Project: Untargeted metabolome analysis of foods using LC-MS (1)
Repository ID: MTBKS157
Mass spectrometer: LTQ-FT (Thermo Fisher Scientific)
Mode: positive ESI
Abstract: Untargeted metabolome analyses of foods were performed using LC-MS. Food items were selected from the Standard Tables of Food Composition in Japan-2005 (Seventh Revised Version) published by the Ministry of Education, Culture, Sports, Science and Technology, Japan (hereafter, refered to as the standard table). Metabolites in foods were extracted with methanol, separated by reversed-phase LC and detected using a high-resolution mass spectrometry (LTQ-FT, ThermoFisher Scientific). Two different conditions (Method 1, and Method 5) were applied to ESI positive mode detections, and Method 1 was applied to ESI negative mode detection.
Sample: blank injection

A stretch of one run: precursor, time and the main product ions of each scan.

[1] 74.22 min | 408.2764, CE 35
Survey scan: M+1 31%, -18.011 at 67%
STRONG: m/z 273.187 355.141 390.405 391.149
WEAK: m/z 167.142 171.070 183.164 241.199 257.108 287.206 318.885 337.412 355.891 358.983 367.423 377.196 381.913 382.712

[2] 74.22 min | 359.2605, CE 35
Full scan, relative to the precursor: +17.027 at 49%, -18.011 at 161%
STRONG: m/z 251.294 341.206
WEAK: m/z 134.946 163.160 164.827 245.011 257.105 265.280 291.288 292.083 310.293 312.696 318.165 323.183 324.868 328.044 342.278 344.659

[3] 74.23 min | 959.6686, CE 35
STRONG: m/z 368.387 376.604 712.204 942.643

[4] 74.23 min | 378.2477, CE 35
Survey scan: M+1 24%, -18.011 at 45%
STRONG: m/z 216.761 288.820 360.183 361.053
WEAK: m/z 120.946 133.131 139.017 179.056 181.140 224.846 256.958 259.261 291.787 334.223 336.928 341.904 342.998 346.853

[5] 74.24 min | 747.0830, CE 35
STRONG: m/z 471.146 539.091 562.986 563.629 678.943 699.940 701.463 705.496 711.403 718.763 725.344 729.327
WEAK: m/z 427.482 495.346 517.389 562.184 683.494

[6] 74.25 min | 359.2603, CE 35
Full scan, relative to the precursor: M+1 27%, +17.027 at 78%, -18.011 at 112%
STRONG: m/z 251.094 341.348
WEAK: m/z 149.923 247.224 253.139 265.291 285.286 299.174 305.045 310.285 313.299 323.298 327.199 328.191 337.341 340.733 342.005 349.930

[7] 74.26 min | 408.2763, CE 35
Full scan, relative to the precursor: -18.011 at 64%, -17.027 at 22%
STRONG: m/z 182.986 233.103 265.266 278.335 337.266 355.236 382.345 390.429 391.434
WEAK: m/z 177.950 296.770 358.965 372.728 373.363 376.885

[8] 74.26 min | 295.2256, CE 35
STRONG: m/z 279.146
WEAK: m/z 121.136 137.109 139.035 153.146 155.063 196.997 219.201 221.210 225.148 237.007 239.280 241.169 243.064 251.100 256.013 257.171 261.146

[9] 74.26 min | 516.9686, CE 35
STRONG: m/z 179.152 193.020 265.210 271.209 274.853 331.199 384.390 394.137 405.322 422.197 424.860 453.527 461.459 466.983 476.223 493.356 498.671 499.478

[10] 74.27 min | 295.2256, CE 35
STRONG: m/z 277.329
WEAK: m/z 123.067 197.021 206.943 219.146 231.123 249.208 250.020

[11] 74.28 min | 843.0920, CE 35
STRONG: m/z 242.939 526.532 665.740 697.616 730.387 757.510 795.834 807.642 818.094 824.222 825.298 826.000

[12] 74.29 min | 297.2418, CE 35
STRONG: m/z 279.262
WEAK: m/z 108.853 121.061 137.818 139.025 166.807 194.834 201.141 203.062 210.998 225.178 237.103 239.123 241.231 253.301 256.050 257.242 261.307

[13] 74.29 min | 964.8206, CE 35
STRONG: m/z 762.146 848.174 943.086 946.866
WEAK: m/z 716.345 876.310

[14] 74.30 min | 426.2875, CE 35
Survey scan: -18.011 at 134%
STRONG: m/z 369.413 408.138 409.223
WEAK: m/z 132.988 216.893 226.007 229.087 323.774 342.055 357.206 365.074 371.396 377.138 385.088 389.169 403.872 411.354 417.231

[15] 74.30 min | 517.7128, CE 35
STRONG: m/z 300.149 353.390 387.734 416.974 425.969 429.130 430.056 457.832 470.865 472.225 476.214 480.873 482.337 489.983 499.308 501.064 508.399
WEAK: m/z 177.225

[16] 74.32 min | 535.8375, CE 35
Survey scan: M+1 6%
STRONG: m/z 254.252 311.920 335.122 354.191 415.672 433.224 437.187 458.968 466.287 476.281 483.406 488.998 490.251 493.374 495.050 499.166 515.046 517.352

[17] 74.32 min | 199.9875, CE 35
STRONG: m/z 158.861
WEAK: m/z 163.108 164.159

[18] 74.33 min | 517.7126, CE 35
STRONG: m/z 286.961 389.062 443.253 443.966 453.137 471.118 472.530 473.844 475.959 491.737
WEAK: m/z 306.937 400.099 481.201

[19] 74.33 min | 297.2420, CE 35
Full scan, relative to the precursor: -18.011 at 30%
STRONG: m/z 279.254
WEAK: m/z 141.146 154.980 179.190 185.144 195.232 196.864 208.975 212.013 219.109 227.176 237.177 239.054 251.718 253.070 255.982 265.072 273.854

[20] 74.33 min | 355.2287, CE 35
STRONG: m/z 313.843 337.262
WEAK: m/z 177.834 192.915 203.195 207.052 208.955 225.176 237.108 239.248 248.749 261.314 271.177 277.696 284.714 309.179

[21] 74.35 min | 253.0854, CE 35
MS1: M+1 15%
STRONG: m/z 150.948 235.221 238.128
WEAK: m/z 107.026 129.005 151.966 164.992 167.131 169.170 172.130 173.143 178.964 182.148 197.202 209.084 217.063 225.093 239.238

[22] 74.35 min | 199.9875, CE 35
STRONG: m/z 158.871
WEAK: m/z 84.075 163.047 164.043 172.048 181.996 191.042

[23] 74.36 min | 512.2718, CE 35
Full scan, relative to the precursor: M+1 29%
STRONG: m/z 249.074 343.216 368.284 475.722 476.920 482.464 494.292 502.661
WEAK: m/z 238.903

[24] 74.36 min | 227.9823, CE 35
STRONG: m/z 186.900
WEAK: m/z 175.072 193.020 209.264 211.017 216.922

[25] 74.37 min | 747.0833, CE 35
STRONG: m/z 310.014 354.846 579.720 661.770 676.311 688.359 700.336 703.838 711.466 729.243 738.468 742.639
WEAK: m/z 728.304

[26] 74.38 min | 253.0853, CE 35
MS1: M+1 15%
STRONG: m/z 151.046 238.241
WEAK: m/z 102.975 123.080 152.004 165.019 167.049 177.057 179.219 190.027 197.202 210.121 211.086 225.149 228.968 231.949 235.134 239.091

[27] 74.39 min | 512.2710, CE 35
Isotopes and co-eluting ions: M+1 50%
STRONG: m/z 294.260 397.118 425.875 439.159 442.738 446.914 451.093 465.946 466.920 467.982 476.048 486.698 491.942 494.490
WEAK: m/z 423.149 470.546 471.268 484.870

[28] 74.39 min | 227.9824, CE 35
STRONG: m/z 186.904
WEAK: m/z 108.876 175.088 192.232 193.213 197.075 206.976 209.182 210.115 211.077 219.137

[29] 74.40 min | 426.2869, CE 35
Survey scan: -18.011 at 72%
STRONG: m/z 188.864 209.932 284.097 375.371 397.660 407.878 409.150 410.996
WEAK: m/z 198.957 223.118 240.154 245.999 263.083 339.296 365.222 367.124 373.213 380.226

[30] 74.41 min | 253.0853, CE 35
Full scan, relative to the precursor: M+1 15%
STRONG: m/z 151.032 235.177 238.161
WEAK: m/z 128.988 151.821 153.130 157.054 159.009 167.152 171.079 179.186 184.915 197.135 207.131 210.141 211.137 225.117 239.178

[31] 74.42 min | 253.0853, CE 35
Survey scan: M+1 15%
STRONG: m/z 151.058 152.120 197.126 225.139 238.231
WEAK: m/z 129.131 166.143 167.931 179.158 191.202 207.944 210.110 219.194 226.122 235.144 236.290 239.067 240.115

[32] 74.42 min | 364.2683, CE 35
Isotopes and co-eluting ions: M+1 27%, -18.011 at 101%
STRONG: m/z 135.061 153.036 259.122 277.272 319.935 328.965 345.991 347.164 355.250
WEAK: m/z 113.004 161.046 187.173 241.242 278.964 295.014 318.125 321.283 337.005

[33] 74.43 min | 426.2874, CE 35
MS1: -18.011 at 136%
STRONG: m/z 148.099 167.143 237.283 242.899 245.189 248.948 252.188 263.190 265.936 332.213 336.796 340.399 362.026 366.196 385.294 391.098 394.875 408.291

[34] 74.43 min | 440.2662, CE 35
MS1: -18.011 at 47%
STRONG: m/z 386.736 394.332 412.478 417.747 421.957 422.666
WEAK: m/z 173.074 201.905 283.300 296.214 371.150 380.403 395.921 403.267 405.075 409.371 411.874 423.903

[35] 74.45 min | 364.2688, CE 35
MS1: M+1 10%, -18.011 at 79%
STRONG: m/z 328.764 346.161
WEAK: m/z 108.889 122.930 136.891 140.902 151.198 180.850 198.918 206.771 276.836 295.178 315.063 318.753 319.847 320.946 323.099 347.178

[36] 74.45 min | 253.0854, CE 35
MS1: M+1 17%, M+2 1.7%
STRONG: m/z 150.949 152.056 225.227 238.088
WEAK: m/z 110.895 128.993 134.936 147.032 155.134 182.983 185.102 199.025 234.775

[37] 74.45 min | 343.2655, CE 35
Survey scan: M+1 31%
STRONG: m/z 325.231
WEAK: m/z 307.157 312.180

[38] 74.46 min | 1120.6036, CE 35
STRONG: m/z 990.546 1108.507 1111.106 1118.391

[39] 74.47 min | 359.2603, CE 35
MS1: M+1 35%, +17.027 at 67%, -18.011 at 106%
STRONG: m/z 165.213 289.154 318.929 324.982 342.118 343.055 351.210
WEAK: m/z 168.964 198.968 225.187 237.235 253.088 265.084 269.115 293.271 296.689 307.104 324.081

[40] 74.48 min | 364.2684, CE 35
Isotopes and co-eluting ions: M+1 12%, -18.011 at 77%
STRONG: m/z 277.194 295.073 328.400 346.198 347.085
WEAK: m/z 117.034 127.058 133.102 144.876 155.148 155.852 166.913 172.952 251.177 278.261 329.220 332.393 337.261

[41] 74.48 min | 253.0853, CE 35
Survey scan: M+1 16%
STRONG: m/z 90.873 137.117 151.187 152.019 195.109 209.986 225.156 236.294
WEAK: m/z 108.951 125.164 128.945 135.046 182.122 185.115 226.230 237.155 237.856 238.960

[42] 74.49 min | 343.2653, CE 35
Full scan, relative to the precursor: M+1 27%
STRONG: m/z 325.337
WEAK: m/z 294.282 297.282 307.284

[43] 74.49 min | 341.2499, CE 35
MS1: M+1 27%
STRONG: m/z 323.287
WEAK: m/z 121.045 135.126 168.884 179.106 183.080 203.097 211.109 217.183 239.223 245.167 251.076 255.266 295.203 305.358 310.364 313.234

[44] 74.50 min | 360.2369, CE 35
STRONG: m/z 222.899 275.249 289.224 310.991 341.423 342.349
WEAK: m/z 160.935 206.963 237.213 251.215 252.268 253.272 255.026 257.216 293.173 325.038 329.106 343.132

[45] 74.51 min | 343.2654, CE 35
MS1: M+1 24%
STRONG: m/z 325.235
WEAK: m/z 247.186 307.284

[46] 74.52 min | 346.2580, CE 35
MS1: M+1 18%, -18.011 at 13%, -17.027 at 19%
STRONG: m/z 199.207 235.104 241.123 253.231 275.301 293.176 310.292 311.092 328.224 329.215
WEAK: m/z 153.060 169.010 179.192 237.143 251.188 267.116 269.118 300.196

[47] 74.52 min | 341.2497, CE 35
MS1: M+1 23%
STRONG: m/z 323.339
WEAK: m/z 121.038 134.869 142.859 146.985 149.187 163.039 197.050 204.970 210.984 227.168 245.164 247.248 256.941 259.019 279.145 299.060 310.110

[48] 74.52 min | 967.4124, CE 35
STRONG: m/z 433.768 783.489 948.497 949.729 963.519

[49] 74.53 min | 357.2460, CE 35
STRONG: m/z 339.327
WEAK: m/z 158.963 171.051 203.221 209.126 243.240 245.146 257.322 259.206 263.295 265.311 269.245 285.140 292.880 308.099 312.383 314.686 315.898

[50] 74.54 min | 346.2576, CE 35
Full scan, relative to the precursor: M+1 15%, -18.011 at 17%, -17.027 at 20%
STRONG: m/z 275.317 293.349 309.887 310.900 328.212 329.114
WEAK: m/z 141.055 151.170 153.184 168.897 206.826 211.085 240.975 253.264 257.207 308.157 308.993 341.330

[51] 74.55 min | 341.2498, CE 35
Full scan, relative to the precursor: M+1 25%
STRONG: m/z 323.247
WEAK: m/z 107.028 121.062 149.013 168.831 189.101 217.131 231.227 245.202 247.265 253.024 263.242 267.107 295.076 297.372 299.307 305.246

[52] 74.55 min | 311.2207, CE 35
STRONG: m/z 293.086
WEAK: m/z 145.015 196.817 221.061 237.053 253.164 255.054 257.270 267.193 275.336 283.348

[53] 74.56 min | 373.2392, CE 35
STRONG: m/z 279.337 281.116 327.355 337.254 355.123
WEAK: m/z 153.045 182.798 190.979 214.954 241.168 261.176 265.253 299.199 306.275 331.829 335.951 338.079 359.674

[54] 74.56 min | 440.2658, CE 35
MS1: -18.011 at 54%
STRONG: m/z 130.838 294.085 330.281 331.300 422.137 423.078 425.024
WEAK: m/z 168.982 355.440 379.436 398.942

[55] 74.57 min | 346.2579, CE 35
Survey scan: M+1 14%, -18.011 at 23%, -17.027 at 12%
STRONG: m/z 191.013 196.988 209.269 213.006 223.211 235.063 241.247 253.210 267.248 275.183 293.322 297.038 310.771 315.026 328.244 329.090
WEAK: m/z 274.135 309.876

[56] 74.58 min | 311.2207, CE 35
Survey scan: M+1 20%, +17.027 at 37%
STRONG: m/z 255.160 293.176
WEAK: m/z 197.152 211.055 213.116 237.015 240.966 253.167 270.093 275.066

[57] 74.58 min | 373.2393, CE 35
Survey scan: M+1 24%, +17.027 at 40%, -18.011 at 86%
STRONG: m/z 279.248 281.175 327.321 329.254 355.270
WEAK: m/z 151.095 154.890 173.071 200.970 213.085 261.206 265.198 284.945 332.159 336.712 337.361 339.105 351.997

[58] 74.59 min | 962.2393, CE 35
STRONG: m/z 682.506 838.569 906.330 941.185 954.376
WEAK: m/z 944.174

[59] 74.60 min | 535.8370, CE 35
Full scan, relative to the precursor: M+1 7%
STRONG: m/z 278.211 334.025 378.071 407.423 424.104 453.906 458.347 474.969 490.402 492.105 495.367 502.700 518.385 519.210 520.638 527.643
WEAK: m/z 311.821 479.443

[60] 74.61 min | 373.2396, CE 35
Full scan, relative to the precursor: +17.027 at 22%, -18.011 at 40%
STRONG: m/z 326.952 337.406 355.228
WEAK: m/z 132.959 167.031 169.062 226.981 241.085 245.099 255.273 257.159 283.156 292.236 301.263 329.085 331.781 341.081 349.819

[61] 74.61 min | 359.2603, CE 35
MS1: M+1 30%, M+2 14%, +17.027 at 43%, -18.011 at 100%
STRONG: m/z 251.287 341.312
WEAK: m/z 172.980 190.880 210.815 247.310 265.333 285.198 298.847 313.130 314.003 315.260 318.247 321.067 323.338 328.130

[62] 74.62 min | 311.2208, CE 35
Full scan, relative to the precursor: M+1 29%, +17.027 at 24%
STRONG: m/z 255.134 293.093
WEAK: m/z 154.940 197.120 209.033 225.131 236.965 251.212 253.125 265.228 269.972 275.120

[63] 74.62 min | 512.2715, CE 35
STRONG: m/z 232.238 327.258 392.457 446.030 465.549 466.552 471.168 476.764 481.706 494.422 495.318
WEAK: m/z 216.750 244.721 249.250 314.691 413.319 414.110 447.798

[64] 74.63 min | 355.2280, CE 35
STRONG: m/z 313.747 337.195
WEAK: m/z 151.147 186.921 225.214 226.874 232.221 243.142 259.198 261.326 265.203 293.854 295.318 297.150 309.277 319.212 331.837 338.073

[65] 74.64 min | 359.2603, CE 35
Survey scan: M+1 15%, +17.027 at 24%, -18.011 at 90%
STRONG: m/z 341.220
WEAK: m/z 177.027 233.145 237.137 251.281 274.964 288.319 296.225 299.084 310.159 315.185 318.031 323.347 341.993 346.123

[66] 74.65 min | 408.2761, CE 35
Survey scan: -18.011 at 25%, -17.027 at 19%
STRONG: m/z 265.086 323.049 337.259 355.139 359.160 363.753 390.468
WEAK: m/z 126.956 161.121 239.862 249.184 279.310 357.095 366.831 373.267 380.102 391.221 398.966

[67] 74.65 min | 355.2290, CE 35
STRONG: m/z 313.882 337.248
WEAK: m/z 121.109 132.950 197.109 211.089 225.210 243.147 266.011 267.265 281.180 295.225 309.167 313.193 319.363 331.192 331.825 338.026

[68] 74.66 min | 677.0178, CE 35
STRONG: m/z 352.980 358.884 467.093 475.552 479.548 631.233 633.472 636.135 640.517 649.136 659.273
WEAK: m/z 486.981 635.286 641.263

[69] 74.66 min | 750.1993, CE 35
STRONG: m/z 625.296 732.000

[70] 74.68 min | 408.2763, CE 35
STRONG: m/z 159.152 323.332 337.103 341.185 355.383 367.129 390.326 391.227
WEAK: m/z 167.157 237.149 285.288 289.360 306.306 318.816 337.906 362.384 363.346 373.446

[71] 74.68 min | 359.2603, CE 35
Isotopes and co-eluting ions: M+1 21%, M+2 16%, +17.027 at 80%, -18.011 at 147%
STRONG: m/z 341.267
WEAK: m/z 104.980 119.071 173.199 221.138 233.113 247.277 310.287 313.290 342.350 350.055

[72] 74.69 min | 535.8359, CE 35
STRONG: m/z 269.286 374.240 434.154 441.221 441.833 472.340 477.480 495.882 497.761 499.289 500.286 517.387 521.016
WEAK: m/z 313.219 323.216 423.664 494.279 508.696

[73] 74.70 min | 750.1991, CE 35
STRONG: m/z 356.374 444.796 477.055 556.395 620.452 732.424
WEAK: m/z 716.600

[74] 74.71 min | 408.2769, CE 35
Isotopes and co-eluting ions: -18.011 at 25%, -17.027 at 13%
STRONG: m/z 183.040 265.260 323.241 341.423 355.055 359.425 367.359 372.837 390.418 391.066
WEAK: m/z 148.962 179.081 193.220 239.053 251.281 289.145 299.049 357.314
